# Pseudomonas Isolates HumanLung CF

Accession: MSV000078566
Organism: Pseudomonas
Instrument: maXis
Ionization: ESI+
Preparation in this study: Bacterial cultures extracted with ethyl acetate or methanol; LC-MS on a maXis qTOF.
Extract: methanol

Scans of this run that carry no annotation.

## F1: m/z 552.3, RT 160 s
MAJOR (10-100%) at m/z 199.2 229.1 262.1 301.2 319.2 443.2 443.7 444.2 445.2 480.2 484.3 490.8 492.9 493.2 493.3 500.2 528.3 529.3 535.3 541.2 543.3 543.9 547.6 549.8 550.0 550.3 550.8 552.3.

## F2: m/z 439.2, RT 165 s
MAJOR (10-100%) at m/z 202.0 235.1 264.1 265.1 289.0 291.1 293.0 321.0 334.0 335.0 336.0 378.0 379.0 396.0 439.2.
MINOR (0-10%) at m/z 54.8 171.0 223.1 224.4 247.1 279.2 320.2 321.0 380.0 393.1 394.0 402.2 428.0.

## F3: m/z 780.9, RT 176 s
MAJOR (10-100%) at m/z 132.4 281.0 389.2 457.3 577.8 579.9 627.9 633.4 667.3 667.8 740.9 745.4 766.4 773.4 780.9.
MINOR (0-10%) at m/z 228.1 325.1 364.2 365.1 411.3 458.8 491.2 500.2 644.3 679.4 719.3 741.4 780.6.

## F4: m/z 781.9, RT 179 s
MAJOR (10-100%) at m/z 537.8 732.9 780.4 781.9.
MINOR (0-10%) at m/z 185.1 227.1 271.0 332.9 503.0 524.3 545.0 546.2 589.2 612.3 640.1 641.9 663.4 676.3 685.3 686.6 701.9 728.9 739.2 744.9 747.9 751.4 768.4 772.4.

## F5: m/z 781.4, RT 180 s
MAJOR (10-100%) at m/z 781.4.
MINOR (0-10%) at m/z 172.0 315.2 389.1 414.0 458.0 484.7 489.3 513.0 534.7 547.2 556.8 586.4 595.3 602.8 602.9 611.8 633.9 676.3 691.4 719.4 741.4 744.5 759.5 759.9 772.4 773.4 779.9.

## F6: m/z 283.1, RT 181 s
MAJOR (10-100%) at m/z 186.1 211.1 212.1 281.1 281.2 283.1.
MINOR (0-10%) at m/z 53.7 58.8 60.2 99.4 103.1 111.8 144.1 169.2 175.8 184.1 184.1 185.1 200.1 213.1 222.1 236.6 259.4 260.2 263.6 265.1 266.3 267.2.

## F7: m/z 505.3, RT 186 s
MAJOR (10-100%) at m/z 166.1 203.1 309.1 318.0 337.1 396.2 431.5 477.6 492.9 505.3.
MINOR (0-10%) at m/z 90.2 133.1 145.8 187.1 239.2 278.9 310.0 313.5 363.5 368.6 377.2 387.1 395.1 412.4 420.2 461.1 462.0 491.3.

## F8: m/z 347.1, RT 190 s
MAJOR (10-100%) at m/z 246.0 347.0.
MINOR (0-10%) at m/z 51.6 65.2 82.3 85.5 90.5 101.5 126.9 145.4 154.1 170.0 190.0 191.0 212.0 228.1 229.1 241.2 243.1 247.0 247.1 248.0 257.0 257.1 303.1 318.4 327.2 331.3.

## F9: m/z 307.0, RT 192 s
MAJOR (10-100%) at m/z 203.0 220.0 261.0 307.0.
MINOR (0-10%) at m/z 48.1 76.6 82.5 101.0 104.0 113.1 117.8 120.0 130.7 136.1 158.8 175.0 180.5 192.0 202.9 204.0 237.2 260.9 262.0 263.0 266.2 269.0 298.1 305.2.

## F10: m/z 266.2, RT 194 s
MAJOR (10-100%) at m/z 266.2.
MINOR (0-10%) at m/z 74.2 90.8 95.3 122.1 130.1 139.9 145.0 159.1 164.5 165.3 185.0 186.1 186.1 197.1 198.1 202.1 202.3 207.1 223.1 223.5 228.8 232.5 241.9 248.2 253.7 260.2 264.1.

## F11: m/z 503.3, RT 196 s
MAJOR (10-100%) at m/z 244.2 245.2 260.2 261.2.
MINOR (0-10%) at m/z 159.1 162.1 246.2 262.2.

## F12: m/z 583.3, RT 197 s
MAJOR (10-100%) at m/z 260.2 280.1 304.1 402.2 403.2 567.2 568.2 583.3.
MINOR (0-10%) at m/z 45.3 139.7 251.1 268.1 296.1 301.5 306.2 343.1 356.2 360.2 369.1 370.2 387.2 438.7 494.2 509.2 510.2 521.2 548.2 569.2.

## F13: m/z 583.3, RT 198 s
MAJOR (10-100%) at m/z 260.2 280.1 583.3.
MINOR (0-10%) at m/z 100.2 137.2 164.1 223.1 227.1 251.1 252.1 260.1 278.1 286.2 304.1 316.1 386.0 387.1 402.2 403.2 410.1 426.2 427.2 448.0 449.2 450.9 488.3 509.2 524.2.

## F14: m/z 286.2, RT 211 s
MAJOR (10-100%) at m/z 144.0 159.1 162.1 184.1 196.1 284.2 286.2.
MINOR (0-10%) at m/z 48.5 106.1 108.0 128.0 136.4 146.1 170.7 172.1 173.1 174.1 183.1 186.1 188.1 200.1 208.1 220.7 252.1 268.3 268.3 269.3 286.1.

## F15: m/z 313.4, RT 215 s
MAJOR (10-100%) at m/z 296.3 297.3 313.4.
MINOR (0-10%) at m/z 51.7 72.8 92.9 124.0 139.0 154.8 157.7 160.1 166.2 172.1 182.7 192.0 200.4 235.6 242.3 247.4 272.1 280.3 294.3 302.5 311.2 311.3 311.3 313.0 313.2.

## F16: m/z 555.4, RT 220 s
MAJOR (10-100%) at m/z 270.2 271.2 286.2 287.2.
MINOR (0-10%) at m/z 47.8 49.7 108.2 123.1 138.0 160.7 162.1 166.6 170.7 174.1 175.1 185.1 195.9 198.1 226.1 233.2 268.2 273.2 274.2 285.8 288.2 289.2 301.2 308.2.

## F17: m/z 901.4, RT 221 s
MAJOR (10-100%) at m/z 120.6 249.2 288.9 616.2 617.2 618.2 728.9 899.3 901.3.
MINOR (0-10%) at m/z 135.0 194.9 253.1 305.0 362.6 475.9 547.9 614.5 615.9 616.1 621.0 630.2 633.2 680.3 741.8 743.0 808.0 829.0 877.3.

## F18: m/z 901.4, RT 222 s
MAJOR (10-100%) at m/z 451.7 616.2 617.2 618.2 619.2 823.8 901.3.
MINOR (0-10%) at m/z 135.0 271.0 279.7 314.6 369.8 414.5 432.8 471.2 494.6 532.8 570.2 593.8 614.9 615.1 615.2 615.8 627.1 632.9 656.9 760.9 798.7.

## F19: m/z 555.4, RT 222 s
MAJOR (10-100%) at m/z 270.2 271.2 286.2 287.2.
MINOR (0-10%) at m/z 52.0 57.4 94.0 159.1 169.2 174.1 175.9 177.4 184.1 198.4 199.1 202.5 218.6 230.7 234.1 269.7 270.1 270.3 271.1 285.3 487.9 489.3 532.8 555.3.

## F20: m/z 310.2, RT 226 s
MAJOR (10-100%) at m/z 45.3 77.3 122.8 150.2 152.7 160.9 176.1 198.1 236.3 237.1 243.5 249.2 253.2 254.5 269.0 270.2 284.8 295.8 296.3 296.8 308.2 308.2 308.4 310.2 310.2.
MINOR (0-10%) at m/z 147.1 178.0 310.3.

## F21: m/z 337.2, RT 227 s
MAJOR (10-100%) at m/z 322.3 337.2.
MINOR (0-10%) at m/z 72.0 84.0 100.1 113.8 177.2 183.1 187.4 192.6 195.1 244.3 246.7 249.9 260.0 264.3 272.9 274.8 276.0 277.1 284.2 294.2 294.7 312.8 323.3 326.9 335.3 337.0.

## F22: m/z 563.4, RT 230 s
MAJOR (10-100%) at m/z 292.2 293.2 293.2 294.2 295.2 312.2.
MINOR (0-10%) at m/z 58.8 67.9 71.5 88.9 104.6 110.3 110.7 157.9 194.9 212.3 216.6 220.0 227.0 265.1 273.2 281.7 293.9 310.2 329.0 361.0 447.9 496.2.

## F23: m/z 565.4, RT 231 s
MAJOR (10-100%) at m/z 293.2 294.2 295.2.
MINOR (0-10%) at m/z 87.2 92.4 139.1 141.2 189.6 206.4 212.2 216.1 216.8 249.2 261.4 269.1 284.1 292.2 293.9 294.0 295.1 310.2 312.2 433.3 437.2 463.0 518.9 535.9 565.4.

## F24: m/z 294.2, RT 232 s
MAJOR (10-100%) at m/z 160.1 292.2 294.2.
MINOR (0-10%) at m/z 57.5 73.0 82.6 102.3 108.6 110.4 112.8 121.7 125.4 139.5 142.1 142.1 158.0 172.2 179.7 192.2 234.1 243.1 245.1 264.8 268.9 272.4 274.2 275.2 279.2.

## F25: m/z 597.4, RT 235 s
MAJOR (10-100%) at m/z 288.2 296.3 297.3 310.2 311.2 313.4 314.4 597.4.
MINOR (0-10%) at m/z 59.6 102.7 117.9 161.6 208.0 230.4 236.3 252.0 273.2 289.4 302.9 308.0 312.2 313.9 331.1 371.0 396.6 493.1 502.8 522.9.

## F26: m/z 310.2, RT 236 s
MAJOR (10-100%) at m/z 270.2 294.3 296.3 308.2 310.2.
MINOR (0-10%) at m/z 64.7 88.4 103.1 111.1 118.1 119.6 159.0 161.1 168.1 183.4 186.1 192.1 210.9 212.2 212.9 242.3 244.7 251.2 252.7 279.9 307.2 310.0 310.1.

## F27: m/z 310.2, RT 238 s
MAJOR (10-100%) at m/z 73.6 142.9 148.8 237.2 296.3 310.2.
MINOR (0-10%) at m/z 84.5 166.1 183.1 184.1 202.5 204.9 209.6 210.1 213.1 230.3 233.7 234.1 238.1 240.9 250.2 272.2 279.5 280.0 286.1 294.3 295.0 296.4.

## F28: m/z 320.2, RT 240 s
MAJOR (10-100%) at m/z 317.3 320.2.
MINOR (0-10%) at m/z 48.1 51.3 125.0 128.1 146.0 185.9 188.6 194.0 199.2 226.3 233.0 239.5 241.7 253.9 258.9 260.1 261.0 261.1 275.1 281.5 286.2 286.2 298.2 303.4 316.3 318.2.

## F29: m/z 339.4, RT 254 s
MAJOR (10-100%) at m/z 322.3 323.4 324.4 337.1 339.3 339.4.
MINOR (0-10%) at m/z 59.9 63.4 65.0 75.4 104.9 135.0 160.1 173.0 198.4 206.7 229.0 258.9 279.1 295.6 315.9 330.5 337.2 337.2 339.0 339.1 339.2.

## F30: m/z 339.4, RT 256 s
MAJOR (10-100%) at m/z 322.3 323.4 337.2 339.4.
MINOR (0-10%) at m/z 91.4 117.5 124.2 125.1 134.2 144.9 181.2 201.5 202.5 221.1 224.5 256.2 268.3 270.7 295.9 296.9 312.8 318.4 322.2 322.4 324.4 337.2 339.1 339.3.

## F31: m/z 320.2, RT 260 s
MAJOR (10-100%) at m/z 317.3 320.2.
MINOR (0-10%) at m/z 145.0 152.6 161.1 176.4 178.4 194.9 215.1 220.1 227.5 250.0 252.9 275.1 279.3 279.9 306.1 310.4 318.2 318.3 320.3 320.3.

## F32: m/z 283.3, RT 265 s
MAJOR (10-100%) at m/z 75.2 124.3 146.1 154.1 158.1 159.1 160.0 166.2 167.4 172.1 174.1 175.1 176.5 177.2 184.1 185.1 186.1 186.1 188.1 196.6 200.1 202.1 204.0 219.2 233.5 238.8 249.0 275.2.

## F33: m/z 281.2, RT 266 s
MAJOR (10-100%) at m/z 59.5 68.5 83.8 97.1 111.1 123.8 140.6 152.0 159.1 167.0 168.1 169.0 172.1 175.0 184.0 184.1 185.1 186.1 187.9 217.0 219.2 240.5 266.3 274.2 274.9 279.1 279.1 281.3.

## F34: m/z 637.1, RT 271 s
MAJOR (10-100%) at m/z 175.1 260.2 276.9 536.1 537.1 637.1.
MINOR (0-10%) at m/z 261.2 273.0 274.9 277.9 287.0 289.0 292.9 293.9 294.9 307.0 334.0 334.0 339.4 367.2 415.1 416.1 459.1 534.1 536.1 538.1 633.3 635.1.

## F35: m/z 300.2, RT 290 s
MAJOR (10-100%) at m/z 298.2 300.2.
MINOR (0-10%) at m/z 77.0 132.0 165.8 170.1 172.1 173.8 174.1 175.1 177.1 185.9 188.1 198.1 199.6 208.6 212.1 228.9 247.6 258.2 260.9 262.9 265.6 273.2 276.9 278.6 280.9 290.0.

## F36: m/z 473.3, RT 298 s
MAJOR (10-100%) at m/z 51.8 121.0 137.2 195.0 250.1 250.9 252.5 271.0 277.9 290.9 293.9 298.8 301.0 313.3 336.6 353.3 357.0 396.5 411.8 415.2 421.0 424.9 433.2 434.2 434.9 469.0 473.2 473.2.

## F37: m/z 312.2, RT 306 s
MAJOR (10-100%) at m/z 117.3 158.1 159.1 182.1 186.1 186.1 186.1 198.1 234.3 245.0 251.2 286.0 296.3 312.2 312.2.
MINOR (0-10%) at m/z 93.2 137.8 157.8 172.1 175.1 186.3 189.1 202.1 236.4 241.1 270.4 274.1 289.9.

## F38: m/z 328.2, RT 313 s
MAJOR (10-100%) at m/z 158.1 159.1 328.2.
MINOR (0-10%) at m/z 69.2 91.8 112.9 128.0 130.1 132.0 158.9 160.0 168.2 185.1 195.4 201.4 202.6 203.1 216.8 230.1 230.4 236.9 281.6 285.3 286.1 288.0 296.4 305.4 310.2.

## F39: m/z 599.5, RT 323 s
MAJOR (10-100%) at m/z 298.2 300.2 301.2.
MINOR (0-10%) at m/z 72.7 106.2 163.1 205.3 213.9 235.4 237.0 243.2 247.1 273.1 297.1 297.3 303.0 311.1 341.1 361.9 414.9 469.2 473.0 518.1 523.3 555.2 597.3 597.3 599.9.

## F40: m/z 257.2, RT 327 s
MAJOR (10-100%) at m/z 146.1 147.1 175.1 186.1 188.1 257.1 257.2 257.2.
MINOR (0-10%) at m/z 54.6 58.1 65.0 68.5 90.4 90.9 118.9 119.4 123.6 124.6 127.2 138.2 163.2 174.4 174.9 178.5 183.9 227.1 241.4 255.2.

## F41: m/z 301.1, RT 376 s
MAJOR (10-100%) at m/z 301.1.
MINOR (0-10%) at m/z 48.7 126.8 150.0 152.3 156.1 164.9 173.1 175.1 176.1 178.9 180.1 188.1 208.9 210.3 211.0 230.0 239.2 240.9 245.1 248.4 256.7 257.2 258.3 285.8 301.0 301.2 301.2.

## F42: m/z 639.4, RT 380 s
MAJOR (10-100%) at m/z 639.4.
MINOR (0-10%) at m/z 135.0 179.1 214.1 271.0 278.0 289.1 297.1 391.2 420.6 460.9 493.3 541.1 553.3 555.1 555.9 564.7 570.3 573.1 577.1 603.0 635.4 636.4 637.2 637.5 639.3 639.5.

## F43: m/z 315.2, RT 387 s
MAJOR (10-100%) at m/z 175.1 313.2 313.4 315.2 315.2.
MINOR (0-10%) at m/z 52.4 91.6 95.1 97.3 121.6 140.0 141.9 146.1 149.1 160.0 160.1 162.1 189.1 199.1 202.1 235.1 245.1 269.7 281.2 290.7 296.3 314.9 315.2.

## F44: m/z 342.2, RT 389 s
MAJOR (10-100%) at m/z 186.1 198.1 251.7 342.2.
MINOR (0-10%) at m/z 103.0 119.1 126.2 129.1 130.1 132.0 139.6 159.1 160.1 174.1 176.0 182.6 188.1 202.1 213.0 230.0 253.2 300.9 309.2 317.7 322.4 327.2 340.2 342.4.

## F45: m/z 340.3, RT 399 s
MAJOR (10-100%) at m/z 172.1 340.3.
MINOR (0-10%) at m/z 54.8 69.0 89.9 159.1 160.1 163.1 165.0 173.1 174.0 181.0 186.1 211.1 212.1 214.1 240.2 263.1 275.1 278.7 281.1 292.9 296.2 320.1 321.7 338.3 340.2 340.2.

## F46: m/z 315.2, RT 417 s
MAJOR (10-100%) at m/z 158.9 175.1 184.1 186.1 187.1 189.1 202.1 232.9 239.3 255.6 296.3 313.2 313.3 313.4 315.2.
MINOR (0-10%) at m/z 52.0 97.1 101.0 108.9 116.0 147.1 148.1 160.4 175.0 176.1 188.1 297.3 313.1.

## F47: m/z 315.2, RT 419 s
MAJOR (10-100%) at m/z 175.1 186.1 313.2 313.4 315.1 315.2.
MINOR (0-10%) at m/z 130.1 143.7 146.1 152.3 181.5 189.1 194.9 214.4 219.6 221.1 242.6 247.1 250.5 267.9 270.9 276.1 290.2 298.4 299.7 307.6 308.3 313.2.

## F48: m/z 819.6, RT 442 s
MAJOR (10-100%) at m/z 151.2 177.0 203.1 217.1 243.9 271.0 281.3 321.3 350.9 358.0 362.9 547.9 551.1 575.5 576.5 577.5 579.2 617.5 675.0 740.0 758.8 769.5 769.7 778.0 815.5 815.6 816.5 819.6.

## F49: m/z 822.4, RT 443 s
MAJOR (10-100%) at m/z 820.4 822.4.
MINOR (0-10%) at m/z 112.0 121.9 144.1 159.0 193.0 227.0 237.2 287.2 288.9 325.2 346.9 347.9 355.0 410.9 416.1 435.8 481.2 527.1 574.7 577.5 686.9 743.8 747.9 817.9 820.5 822.6.

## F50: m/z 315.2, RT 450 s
MAJOR (10-100%) at m/z 315.2.
MINOR (0-10%) at m/z 101.1 133.1 134.8 135.1 139.3 148.2 159.2 174.0 229.0 230.1 251.1 257.1 268.9 273.9 276.4 283.3 286.9 296.3 297.3 303.4 307.0 313.2 313.4 313.4 314.9 315.1 315.4.

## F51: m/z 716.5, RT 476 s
MAJOR (10-100%) at m/z 149.1 339.3 575.5 576.5 577.5 578.5 579.5 714.5 716.5.
MINOR (0-10%) at m/z 99.1 133.6 135.1 174.1 177.2 239.2 281.3 311.3 313.3 315.2 364.9 420.1 458.9 535.8 552.5 580.9 683.9 712.5 713.5.
